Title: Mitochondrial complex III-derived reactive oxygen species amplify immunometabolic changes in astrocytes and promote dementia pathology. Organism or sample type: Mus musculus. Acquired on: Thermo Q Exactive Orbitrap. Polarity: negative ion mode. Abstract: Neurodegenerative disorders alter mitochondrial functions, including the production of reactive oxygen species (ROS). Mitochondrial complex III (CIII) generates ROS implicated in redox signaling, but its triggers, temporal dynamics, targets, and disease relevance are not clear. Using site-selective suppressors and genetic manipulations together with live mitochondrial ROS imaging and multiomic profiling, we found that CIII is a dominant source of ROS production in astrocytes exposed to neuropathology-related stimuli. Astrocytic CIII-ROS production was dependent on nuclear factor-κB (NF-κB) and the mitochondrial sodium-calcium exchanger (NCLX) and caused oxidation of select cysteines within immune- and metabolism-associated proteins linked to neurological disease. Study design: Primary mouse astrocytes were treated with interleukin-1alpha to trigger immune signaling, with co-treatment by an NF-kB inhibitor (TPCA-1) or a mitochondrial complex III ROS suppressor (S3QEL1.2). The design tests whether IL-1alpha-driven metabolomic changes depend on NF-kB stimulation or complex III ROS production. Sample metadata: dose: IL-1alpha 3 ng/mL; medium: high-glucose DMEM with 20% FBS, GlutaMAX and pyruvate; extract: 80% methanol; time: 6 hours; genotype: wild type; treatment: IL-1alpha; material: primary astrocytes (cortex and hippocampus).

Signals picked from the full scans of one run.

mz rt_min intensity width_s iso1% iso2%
283.277 1.98 6.7e4 13 - -
351.220 1.98 5.4e4 17 - -
213.015 1.98 3.3e4 23 - -
297.243 2.00 4.0e5 16 20 -
122.025 2.00 3.3e5 26 - -
251.201 2.00 3.2e5 13 22 -
295.069 2.00 1.0e5 10 - -
294.065 2.00 6.8e4 13 - -
293.212 2.00 5.7e4 13 - -
319.241 2.00 4.2e4 17 - -
399.220 2.00 3.7e4 14 - -
554.288 2.00 3.6e4 18 - -
249.186 2.02 2.7e5 13 22 -
447.134 2.02 9.7e4 17 - -
353.049 2.02 9.4e4 16 - -
337.236 2.02 4.7e4 16 - -
301.238 2.02 3.3e4 10 - -
153.056 2.02 2.9e4 113 - -
279.160 2.04 1.1e5 8 - -
319.228 2.04 1.0e5 16 - -
311.223 2.04 9.1e4 15 - -
281.143 2.04 7.2e4 8 - -
283.228 2.04 3.9e4 10 - -
509.288 2.04 3.7e4 13 - -
257.212 2.04 3.0e4 10 - -
269.212 2.06 3.3e5 13 20 -
277.144 2.06 1.5e5 11 22 -
195.139 2.06 1.3e5 13 - -
528.272 2.06 1.1e5 19 30 -
255.124 2.06 5.5e4 22 - -
235.170 2.06 5.4e4 9 - -
247.170 2.06 3.8e4 7 - -
167.836 2.06 3.5e4 104 - -
630.377 2.06 3.5e4 16 - -
141.924 2.06 2.8e4 11 - -
321.244 2.06 2.8e4 6 - -
155.035 2.06 2.5e4 7 - -
299.259 2.08 2.2e5 17 22 -
225.186 2.08 1.9e5 13 - -
225.062 2.08 8.1e4 13 - -
339.181 2.08 5.8e4 16 - -
155.071 2.08 5.5e4 22 - -
295.155 2.08 4.4e4 22 - -
299.201 2.08 3.9e4 15 - -
506.288 2.08 3.8e4 15 - -
375.158 2.08 3.5e4 9 - -
229.054 2.08 3.1e4 5 - -
116.934 2.08 3.0e4 80 - -
283.079 2.08 2.8e4 11 - -
197.082 2.08 2.6e4 12 - -
277.181 2.10 1.0e5 12 - -
295.227 2.10 9.2e4 16 - -
236.096 2.10 7.2e4 9 - -
173.025 2.10 6.4e4 9 - -
215.038 2.10 6.1e4 10 - -
255.197 2.10 5.3e4 16 - -
552.273 2.10 4.6e4 21 - -
484.364 2.10 4.4e4 18 - -
628.361 2.10 3.7e4 18 - -
101.036 2.10 3.4e4 223 - -
192.067 2.10 3.2e4 15 - -
626.346 2.10 3.1e4 12 - -
362.172 2.10 2.9e4 12 - -
99.028 2.10 2.7e4 75 - -
122.025 2.12 3.5e5 46 - -
213.186 2.12 3.2e5 15 14 -
271.228 2.12 2.6e5 24 17 -
296.044 2.12 5.7e4 11 - -
223.170 2.12 3.9e4 10 - -
171.041 2.12 2.9e4 215 - -
371.015 2.12 2.8e4 7 - -
293.176 2.14 3.2e5 13 22 -
581.365 2.14 1.4e5 22 - -
241.181 2.14 1.0e5 14 - -
155.027 2.14 7.1e4 11 - -
492.346 2.14 6.6e4 22 - -
351.127 2.14 4.6e4 11 - -
566.382 2.14 4.1e4 23 - -
121.041 2.14 3.7e4 58 - -
188.056 2.14 2.9e4 65 - -
106.041 2.17 2.4e5 5 - -
270.207 2.17 1.2e5 13 - -
538.351 2.17 6.9e4 20 - -
197.155 2.17 6.6e4 14 - -
558.333 2.17 5.4e4 17 - -
329.152 2.17 4.8e4 10 - -
239.165 2.17 4.2e4 11 - -
141.067 2.17 3.1e4 209 - -
413.200 2.17 2.7e4 10 - -
582.342 2.19 5.8e4 24 - -
283.191 2.19 5.8e4 11 - -
526.293 2.19 4.9e4 20 - -
604.362 2.19 4.8e4 22 - -
241.108 2.19 4.4e4 15 - -
528.309 2.19 4.4e4 21 - -
458.349 2.19 4.0e4 22 - -
483.298 2.19 4.0e4 16 - -
243.160 2.19 3.5e4 11 - -
179.046 2.19 3.5e4 26 - -
365.139 2.19 3.4e4 10 - -
265.181 2.19 2.7e4 7 - -
279.196 2.19 2.7e4 9 - -
602.346 2.21 1.2e5 24 43 -
313.238 2.21 7.4e4 24 - -
584.356 2.21 7.3e4 21 - -
269.139 2.21 6.8e4 16 - -
568.362 2.21 5.5e4 22 - -
181.054 2.21 3.2e4 6 - -
262.093 2.21 3.1e4 34 - -
165.067 2.21 3.1e4 44 - -
183.041 2.21 2.8e4 360 - -
185.154 2.23 2.5e5 14 13 -
215.165 2.23 8.2e4 15 - -
249.149 2.23 4.2e4 11 - -
244.137 2.23 3.7e4 9 - -
259.137 2.23 3.3e4 9 - -
140.072 2.23 3.1e4 60 - -
482.294 2.25 1.2e5 17 - -
524.278 2.25 9.9e4 21 28 -
530.302 2.25 8.4e4 21 33 38
464.314 2.25 8.2e4 25 - -
566.346 2.25 4.4e4 16 - -
341.160 2.25 4.0e4 11 - -
460.289 2.25 3.7e4 19 - -
141.056 2.25 3.3e4 355 - -
151.026 2.25 2.9e4 291 - -
367.064 2.27 2.2e5 13 22 -
315.254 2.27 8.1e4 31 - -
540.331 2.27 5.7e4 24 37 -
227.165 2.27 5.2e4 15 - -
578.346 2.27 5.0e4 21 49 -
171.005 2.27 3.0e4 137 - -
183.139 2.27 2.7e4 14 - -
230.997 2.29 2.8e5 11 10 9
556.324 2.29 1.4e5 23 30 -
552.330 2.29 1.3e5 21 29 -
462.299 2.29 7.8e4 24 28 -
401.087 2.29 5.9e4 10 - -
239.092 2.29 3.1e4 16 - -
215.033 2.29 2.8e4 47 - -
385.075 2.29 2.6e4 9 - -
500.278 2.31 2.0e5 20 27 -
480.310 2.31 7.5e4 23 - -
556.351 2.31 6.1e4 21 - -
436.283 2.33 1.1e5 24 23 -
478.293 2.33 1.0e5 24 - -
225.007 2.33 3.7e4 14 - -
169.123 2.35 7.1e4 14 - -
253.144 2.35 5.8e4 15 - -
243.196 2.35 5.7e4 29 - -
293.645 2.35 4.6e4 18 - -
179.071 2.35 2.5e4 27 - -
213.149 2.37 2.1e5 14 13 -
285.207 2.37 4.8e4 16 - -
255.160 2.37 2.7e4 11 - -
215.129 2.37 2.6e4 20 - -
236.078 2.37 2.5e4 8 - -
526.315 2.39 5.7e4 22 - -
249.032 2.44 3.5e4 9 - -
144.045 2.46 6.0e4 10 - -
452.278 2.46 5.7e4 24 31 -
483.169 2.46 5.2e4 15 - -
199.007 2.46 5.1e4 21 - -
270.025 2.48 8.4e4 10 - -
187.134 2.48 7.5e4 13 - -
254.030 2.48 6.3e4 10 - -
208.934 2.48 3.0e4 40 - -
270.117 2.50 5.5e4 13 - -
220.101 2.50 3.0e4 10 - -
182.009 2.50 2.5e4 18 - -
199.134 2.52 6.6e4 21 - -
155.108 2.55 4.2e4 16 - -
229.181 2.55 2.5e4 18 - -
351.217 2.57 8.7e4 13 22 -
329.190 2.59 7.3e4 13 22 -
201.113 2.59 7.1e4 12 - -
248.080 2.59 5.1e4 21 31 -
177.092 2.61 3.9e4 11 - -
277.017 2.61 3.3e4 11 - -
599.320 2.63 3.8e4 28 - -
522.283 2.63 3.6e4 28 - -
280.622 2.63 2.5e4 14 - -
183.004 2.66 3.2e4 12 - -
215.165 2.68 1.1e5 16 - -
271.984 2.68 4.0e4 9 - -
524.299 2.68 3.4e4 28 - -
121.041 2.70 2.8e4 8 - -
195.089 2.70 2.8e4 188 - -
227.129 2.70 2.7e4 36 - -
211.097 2.72 1.5e5 12 14 -
194.906 2.72 6.9e4 95 - -
173.118 2.72 6.6e4 15 - -
619.288 2.72 3.6e4 24 - -
239.032 2.74 5.3e4 9 - -
221.118 2.77 2.5e4 12 - -
351.033 2.81 1.0e5 11 24 -
226.018 2.81 7.6e4 9 - -
141.092 2.83 4.9e4 29 - -
281.059 2.86 9.1e4 12 24 -
168.103 2.86 6.3e4 8 - -
185.118 2.88 8.6e4 19 - -
301.157 2.88 6.4e4 12 - -
241.073 2.88 2.5e4 20 - -
329.169 2.88 2.5e4 9 - -
201.149 2.90 1.1e5 7 - -
203.002 2.90 4.0e4 11 - -
213.113 2.90 3.5e4 11 - -
229.144 2.90 3.4e4 12 - -
175.097 2.92 3.0e5 5 - -
159.102 2.92 2.1e5 5 - -
171.102 2.92 1.9e5 25 12 -
188.038 2.92 1.5e5 5 - -
145.087 2.92 9.5e4 8 - -
245.139 2.92 4.9e4 5 - -
347.244 2.92 3.1e4 7 - -
255.630 2.92 2.6e4 5 - -
448.306 2.94 3.1e5 12 28 -
272.124 2.94 3.7e4 11 - -
117.004 2.97 3.5e4 161 - -
228.160 2.97 3.4e4 7 - -
159.015 2.99 9.5e4 187 - -
182.988 2.99 4.5e4 194 - -
122.025 3.06 3.0e5 21 - -
211.010 3.06 6.7e4 17 - -
514.284 3.06 4.0e4 22 39 -
112.981 3.08 1.1e5 8 - -
112.982 3.08 1.1e5 5 - -
112.980 3.08 4.6e4 17 - -
112.992 3.08 2.9e4 21 - -
154.928 3.08 2.5e4 161 - -
182.046 3.12 2.0e5 26 - -
172.991 3.14 2.6e5 15 6 49
226.978 3.14 1.6e5 14 - -
239.997 3.14 3.5e4 18 - -
194.988 3.16 1.3e5 19 - -
248.960 3.16 5.4e4 13 - -
101.981 3.16 4.6e4 35 - -
152.978 3.16 4.2e4 19 - -
103.976 3.18 3.6e4 13 - -
163.040 3.20 3.6e5 34 - -
122.025 3.20 3.2e5 9 - -
197.963 3.20 1.8e5 15 - -
170.944 3.20 1.0e5 17 - -
112.982 3.20 1.0e5 15 - -
121.944 3.20 9.6e4 197 - -
170.833 3.20 3.4e4 71 - -
172.941 3.20 3.2e4 17 - -
74.962 3.20 3.1e4 129 - -
113.018 3.20 2.6e4 17 - -
112.954 3.23 4.3e4 22 - -
165.979 3.25 7.7e4 15 - -
121.041 3.25 5.2e4 10 - -
91.055 3.25 2.5e4 28 - -
122.025 3.33 3.2e5 115 - -
118.904 3.40 9.6e4 18 - -
164.043 3.40 3.8e4 32 - -
116.907 3.42 8.3e4 21 - -
160.897 3.42 3.5e4 18 - -
137.987 3.42 2.7e4 89 - -
115.076 3.44 2.8e5 60 - -
121.041 3.44 6.6e4 16 - -
222.937 3.44 4.4e4 121 - -
162.894 3.44 4.0e4 19 - -
120.901 3.44 2.9e4 19 - -
92.928 3.46 9.6e4 124 - -
277.059 3.48 1.1e5 18 13 34
304.078 3.48 3.3e4 14 - -
183.102 3.51 1.2e5 39 - -
155.035 3.51 2.6e4 138 - -
159.030 3.55 1.0e5 33 - -
94.925 3.55 6.4e4 117 - -
204.970 3.55 6.2e4 214 - -
241.083 3.57 1.1e5 26 12 -
301.104 3.62 5.7e4 26 - -
185.923 3.70 6.7e4 13 - -
256.958 3.70 5.9e4 12 - -
158.905 3.70 4.5e4 12 - -
224.881 3.70 3.6e4 9 - -
220.887 3.73 3.7e5 9 - -
222.884 3.73 2.2e5 11 - -
183.926 3.73 2.0e5 15 - -
236.861 3.73 6.0e4 11 - -
156.907 3.73 5.6e4 13 - -
238.858 3.73 4.2e4 11 - -
258.955 3.73 4.2e4 11 - -
165.078 3.73 4.0e4 23 - -
98.951 3.77 7.3e4 7 - -
149.061 3.79 7.2e4 38 - -
188.986 3.84 7.8e4 15 - -
156.965 3.95 3.7e4 171 - -
236.093 3.97 4.5e4 31 - -
159.066 3.99 1.3e5 21 - -
202.108 4.06 9.1e4 31 - -
114.936 4.10 4.7e4 105 - -
206.082 4.15 2.0e5 28 12 -
106.041 4.17 2.5e5 5 - -
131.071 4.17 1.0e5 32 - -
150.056 4.17 7.3e4 23 - -
147.012 4.19 1.5e5 21 11 -
169.070 4.19 8.7e4 17 - -
204.043 4.22 5.7e4 17 - -
165.055 4.30 9.1e4 33 - -
105.019 4.37 7.2e4 18 - -
217.108 4.37 4.1e4 26 - -
353.030 4.39 3.8e4 20 - -
457.034 4.41 1.1e5 21 25 -
169.087 4.41 8.4e4 29 - -
173.118 4.41 4.9e4 48 - -
391.005 4.41 4.2e4 21 - -
438.026 4.43 6.7e4 24 - -
447.078 4.43 6.3e4 17 - -
372.156 4.43 5.2e4 76 - -
436.055 4.43 3.2e4 20 - -
98.949 4.46 2.4e5 5 - -
371.059 4.46 2.3e5 24 23 6
375.030 4.46 2.1e5 20 21 -
100.946 4.46 9.4e4 8 - -
495.060 4.46 5.5e4 20 40 -
88.264 4.46 3.5e4 17 - -
172.830 4.46 2.5e4 89 - -
411.007 4.48 1.7e5 21 24 35
729.087 4.48 6.4e4 13 36 -
517.042 4.48 5.0e4 20 43 -
449.075 4.48 2.5e4 18 - -
435.052 4.50 1.2e5 21 - -
353.071 4.50 5.3e4 20 - -
432.989 4.50 4.9e4 21 - -
473.007 4.50 4.0e4 20 - -
168.999 4.50 3.9e4 33 - -
101.061 4.54 1.9e5 44 - -
263.044 4.56 2.0e5 17 10 36
287.088 4.59 6.4e4 18 - -
227.067 4.61 1.5e5 20 13 -
119.947 4.63 2.9e5 200 - -
98.949 4.63 2.8e5 5 - -
100.946 4.63 1.0e5 5 - -
290.063 4.63 7.0e4 16 - -
206.974 4.63 4.8e4 8 - -
114.936 4.63 4.0e4 33 - -
105.019 4.65 6.7e4 16 - -
281.010 4.76 2.6e4 148 - -
158.082 4.83 2.1e5 20 8 -
464.301 4.83 3.0e4 29 - -
241.018 4.88 4.9e4 163 - -
323.021 4.88 3.9e4 89 - -
128.018 4.90 3.7e4 20 - -
157.050 4.94 7.6e4 43 - -
220.065 4.94 3.1e4 19 - -
209.949 4.99 1.4e5 5 - -
169.992 5.05 3.8e4 15 - -
126.002 5.05 3.2e4 16 - -
209.949 5.12 3.1e5 5 - -
204.000 5.12 1.6e5 11 - -
143.991 5.12 1.4e5 119 - -
286.003 5.12 7.1e4 17 - -
206.974 5.12 5.5e4 9 - -
368.006 5.12 3.2e4 19 - -
188.093 5.14 6.0e4 16 - -
149.028 5.14 3.1e4 15 - -
201.015 5.14 2.8e4 54 - -
201.017 5.17 2.8e4 27 - -
141.011 5.17 2.6e4 16 - -
122.033 5.19 3.8e4 35 - -
249.063 5.23 1.1e5 20 - -
114.936 5.23 3.5e4 27 - -
170.833 5.25 4.7e4 96 - -
134.061 5.25 4.4e4 13 - -
236.009 5.28 4.7e4 15 - -
124.991 5.28 3.7e4 15 - -
200.033 5.28 2.8e4 15 - -
135.971 5.30 8.0e4 248 - -
105.019 5.30 7.3e4 36 - -
260.054 5.30 6.2e4 13 - -
263.028 5.30 4.4e4 13 - -
181.009 5.39 1.8e5 253 - -
198.088 5.45 3.7e5 16 9 -
188.035 5.45 6.3e4 16 - -
118.969 5.48 9.3e4 124 - -
174.023 5.48 6.8e4 28 - -
340.987 5.52 5.0e4 112 - -
153.981 5.52 2.7e4 21 - -
405.024 5.52 2.6e4 86 - -
116.972 5.56 2.6e5 236 - -
234.080 5.59 2.4e5 15 12 -
246.981 5.61 6.9e4 237 - -
194.046 5.61 4.6e4 16 - -
422.990 5.63 2.6e4 96 - -
186.113 5.67 1.6e5 13 10 -
342.984 5.67 2.7e4 109 - -
268.140 5.67 2.6e4 16 - -
208.119 5.67 2.5e4 13 - -
146.028 5.70 2.7e4 16 - -
284.054 5.70 2.5e4 13 - -
202.051 5.72 3.7e5 16 12 -
113.049 5.72 2.7e4 13 - -
263.012 5.74 3.7e4 95 - -
117.056 5.76 3.2e5 18 6 -
328.151 5.76 3.6e4 14 - -
176.038 5.81 8.2e4 18 - -
383.029 5.81 5.3e4 84 - -
